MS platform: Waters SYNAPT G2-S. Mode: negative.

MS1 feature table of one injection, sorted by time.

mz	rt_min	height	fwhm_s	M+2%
738.752	11.17	2.0e2	31	-
350.894	11.17	1.6e2	31	-
265.903	11.25	4.1e2	67	-
762.757	11.25	3.9e2	43	-
292.984	11.25	3.5e2	79	-
264.160	11.25	2.0e2	36	-
752.735	11.25	1.5e2	31	-
562.800	11.25	1.4e2	31	-
280.906	11.31	5.1e2	61	-
250.963	11.31	3.8e2	39	-
626.794	11.31	2.6e2	28	-
794.703	11.31	2.0e2	51	-
510.793	11.31	1.7e2	41	-
728.721	11.31	1.4e2	36	-
187.097	11.39	3.4e2	41	-
228.902	11.39	2.7e2	109	-
137.025	11.39	2.5e2	35	-
256.902	11.39	1.9e2	39	-
638.808	11.39	1.9e2	31	-
444.893	11.39	1.4e2	31	-
656.882	11.39	1.3e2	48	-
568.826	11.45	9.5e2	36	-
712.751	11.45	2.3e2	33	-
766.762	11.45	1.4e2	20	-
605.871	11.45	1.3e2	36	-
165.979	11.50	8.6e2	144	-
432.849	11.50	5.4e2	31	-
237.945	11.50	4.1e2	144	-
246.038	11.50	4.0e2	84	-
125.929	11.50	3.9e2	15	-
233.972	11.50	2.8e2	143	-
804.733	11.58	5.5e2	48	-
254.905	11.58	5.1e2	31	-
209.079	11.58	3.7e2	87	-
810.771	11.58	1.3e2	31	-
694.780	11.64	3.9e2	48	-
538.885	11.64	2.9e2	52	-
348.884	11.64	2.6e2	35	-
278.971	11.64	2.5e2	41	-
485.876	11.64	1.8e2	56	-
